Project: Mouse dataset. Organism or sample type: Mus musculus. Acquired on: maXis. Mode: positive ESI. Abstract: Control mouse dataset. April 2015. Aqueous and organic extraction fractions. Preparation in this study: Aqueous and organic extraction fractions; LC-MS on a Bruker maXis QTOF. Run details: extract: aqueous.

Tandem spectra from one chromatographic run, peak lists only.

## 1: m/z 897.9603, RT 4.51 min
++++ (> 50 %): 229.1533
+++ (20–50 %): 203.1044,242.1138,260.1211,345.2126,373.2090,472.2772,897.9626
++ (5–20 %): 227.1020,230.1547,258.1431,272.1608,292.1233,315.1476,346.2132,585.3539,587.2699,682.3658

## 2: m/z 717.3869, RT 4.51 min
++++ (> 50 %): 272.1628,299.1696
+++ (20–50 %): 110.0714,129.1007,143.1205,169.1343,171.1136,185.0903,201.1201,215.1374,229.1072,229.1575,276.1322,344.1393,344.2056,415.1832,446.2442,472.2795

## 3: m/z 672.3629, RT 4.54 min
++++ (> 50 %): 129.1002,173.1285,201.1242
+++ (20–50 %): 110.0709,120.0785,136.0738,159.0910,160.0981,187.1046,200.1432,272.1218,272.1673,372.1615,440.2250,544.7773,578.3133,615.3508,616.3499

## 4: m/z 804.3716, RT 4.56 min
++++ (> 50 %): 171.1108,284.1947,344.1445,415.1818,486.2117
+++ (20–50 %): 143.1179,157.1335,185.1620,243.1290,285.1967,300.1541,328.1853,361.2158,438.1817,498.2922,512.2938,599.2999,802.4095

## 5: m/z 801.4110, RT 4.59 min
++++ (> 50 %): 171.1100,284.1965
+++ (20–50 %): 129.0993,143.1158,157.0926,185.1623,214.1144,215.1366,216.1011,226.1200,328.1848,344.1476,361.2226,399.2115,611.3647,685.3305,799.3448,799.3845

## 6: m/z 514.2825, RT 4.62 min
++++ (> 50 %): 129.1023,143.0831,201.1222,213.0868
+++ (20–50 %): 110.0708,120.0812,155.0820,159.0899,173.1283,183.1129,185.0919,191.0842,228.1359,229.1166,244.1638,301.1869,343.1561
++ (5–20 %): 127.0843

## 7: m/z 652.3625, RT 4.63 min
++++ (> 50 %): 185.1647,213.1590,227.1014,495.7643
+++ (20–50 %): 129.1023,136.0739,175.1178,186.1657,199.1058,201.1216,214.1156,215.1367,288.2003,314.2057,327.2006,340.1838,488.2817,546.2921

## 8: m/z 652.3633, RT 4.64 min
++++ (> 50 %): 185.1649,199.1072,213.1590,227.1018,495.7632
+++ (20–50 %): 102.0562,120.0780,129.1001,175.1176,181.0961,187.1427,201.1220,215.1398,288.2041,314.2069,340.1825,496.2684,546.2907

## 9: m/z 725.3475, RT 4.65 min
++++ (> 50 %): 284.1231
+++ (20–50 %): 213.0862,397.2048
++ (5–20 %): 120.0807,129.1023,136.0751,137.0795,141.0986,169.0945,249.1588,256.1270,266.1120,277.1530,285.1263,329.1461,398.2074,560.2685,725.3522

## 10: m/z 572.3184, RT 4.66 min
++++ (> 50 %): 120.0800,185.1266,201.1231,214.1149,217.1307,245.1305,255.1431,516.2894
+++ (20–50 %): 129.1021,136.0751,157.1328,159.0914,171.1110,173.1294,183.1512,185.1639,246.0895,300.1550

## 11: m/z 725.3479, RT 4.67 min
++++ (> 50 %): 284.1226
+++ (20–50 %): 213.0853,285.1269,397.2059
++ (5–20 %): 120.0798,129.0679,136.0742,169.0923,185.0903,186.0913,201.1221,215.1385,217.1155,256.1237,266.1144,329.1447,369.2105,560.2687

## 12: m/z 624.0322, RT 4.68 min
++++ (> 50 %): 622.0286
++ (5–20 %): 540.0050
+ (≤ 5 %): 393.9708,455.9864,475.9933,477.9883,558.0167,624.0305

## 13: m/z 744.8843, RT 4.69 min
++++ (> 50 %): 129.1038,130.0506,147.0759,159.0888,199.0701,274.1040,357.1393,375.1466
+++ (20–50 %): 120.0792,187.1413,197.1270,200.1369,201.1237,217.0813,240.1337,460.2268,488.2389,517.2896

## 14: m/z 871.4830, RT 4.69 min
++++ (> 50 %): 229.1515,243.1081,312.1295,425.2115,443.2221,556.3102,643.3317,871.4799
+++ (20–50 %): 129.1015,201.1187,295.1044,330.1411,408.1915,426.2041,608.3000,625.3236,626.3216,644.3367

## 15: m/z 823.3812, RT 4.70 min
++++ (> 50 %): 175.0849,306.1582,334.1550,463.1936
+++ (20–50 %): 110.0700,120.0803,159.0895,173.1307,187.0816,215.1387,217.1176,243.1374,316.1292,332.1417,335.1558,416.1907,527.1948,562.2609

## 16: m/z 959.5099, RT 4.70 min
++++ (> 50 %): 244.1625
+++ (20–50 %): 136.0740,147.1096,245.1662,290.1127,329.1777,336.1160,430.2275,438.2700,549.2367,565.2570,575.2438,707.3084,887.5146,959.5151
++ (5–20 %): 215.1338,365.1450,410.2772

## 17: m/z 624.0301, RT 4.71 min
++++ (> 50 %): 622.0290
++ (5–20 %): 540.0035
+ (≤ 5 %): 393.9689,455.9857,475.9920,477.9870,558.0164,624.0314

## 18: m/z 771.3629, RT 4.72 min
++++ (> 50 %): 155.0804,658.2799,658.7805
+++ (20–50 %): 120.0807,199.1798,302.1483,652.3060,659.2803
++ (5–20 %): 129.1034,159.1105,175.1179,227.1762,251.1174,274.1541,303.1493,423.2346,653.3043,659.7766

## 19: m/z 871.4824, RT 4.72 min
++++ (> 50 %): 243.1073,312.1286,330.1378,425.2085,625.3303,626.3165,643.3375,871.4894
+++ (20–50 %): 226.0825,229.1497,316.1893,398.1990,408.1872,415.2254,426.2080,443.2234,557.3078,644.3326

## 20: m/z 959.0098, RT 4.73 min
++++ (> 50 %): 244.1635
+++ (20–50 %): 216.0986,229.1528,231.0980,263.1326,268.1631,336.1176,367.1587,429.1974,430.2164,433.2116,480.1664,557.2620,575.2440,622.0216,632.2806,887.5272,959.0193

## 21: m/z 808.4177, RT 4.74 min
++++ (> 50 %): 157.1331,185.1274,298.2112
+++ (20–50 %): 159.0922,175.1178,201.1227,253.1929,328.1858,361.2141,397.2762,429.2362,512.3079
++ (5–20 %): 185.1648,299.2119,330.1645,655.3619,754.4354,765.3515

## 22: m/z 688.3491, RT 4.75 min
++++ (> 50 %): 110.0712,120.0802,129.1027,136.0763,187.1408,197.1250,201.1235,207.1118,215.1393,229.1535,235.1071
+++ (20–50 %): 125.1076,155.0809,173.1274,183.1463,229.1193,243.1340,244.1620

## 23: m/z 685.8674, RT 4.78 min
++++ (> 50 %): 129.1011,136.0754,155.0810,173.1297,187.1415,197.1285,201.1219,215.1392,226.1201,249.1609,622.0245
+++ (20–50 %): 110.0702,130.1039,187.1077,213.1546,216.1408,229.1536,243.1373

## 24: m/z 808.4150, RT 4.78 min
++++ (> 50 %): 185.1262,298.2104
+++ (20–50 %): 173.1316,185.1632,201.1236,211.1420,242.1494,266.1237,276.1434,299.2106,331.1689,358.1584,397.2770,512.2982,610.3141,754.4255,805.4314,808.4211

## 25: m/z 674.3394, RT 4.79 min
++++ (> 50 %): 120.0788,129.1023,136.0756,155.0811,173.1282,213.0860,217.1368,244.1651
+++ (20–50 %): 132.0803,187.1432,201.1234,207.1127,229.1524,235.1109,272.1658,343.1924,525.2689,555.2401

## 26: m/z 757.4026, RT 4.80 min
++++ (> 50 %): 346.1042
+++ (20–50 %): 120.0803,174.0599,289.0825,431.1902,459.1838,757.3972
++ (5–20 %): 159.0916,175.1180,187.1403,215.1380,258.1430,326.1707,347.1054,348.1038,478.7860,631.3876,754.4160

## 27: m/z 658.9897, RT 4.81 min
++++ (> 50 %): 173.1278,187.1437,201.1242,215.1358,244.1643,263.1400
+++ (20–50 %): 102.0572,120.0823,129.0998,136.0740,159.0856,174.0565,183.1487,185.0901,211.1436,213.0851,226.1214,272.1710

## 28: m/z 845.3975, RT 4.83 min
++++ (> 50 %): 260.0881,283.1754,331.1221,402.1561,532.2804,731.3513
+++ (20–50 %): 104.0554,120.0794,136.0799,159.0912,186.1214,258.1044,284.1747,449.1870,487.2409,515.2504,630.2523,732.3454

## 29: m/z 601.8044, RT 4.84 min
++++ (> 50 %): 129.1032,147.1119,155.0792,159.0900,173.0919,183.0768,201.1217,231.0591,298.1028
+++ (20–50 %): 110.0698,120.0807,173.1280,185.0552,215.1378,245.1289,298.1448,413.1266,560.3169

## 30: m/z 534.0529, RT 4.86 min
++++ (> 50 %): 102.0530,110.0703,120.0793,136.0757,159.1114,167.0822,175.1178,345.2218
+++ (20–50 %): 129.1016,141.1010,158.0950,178.1331,186.1245,199.1756,223.1526,232.1360,251.1509,459.3048
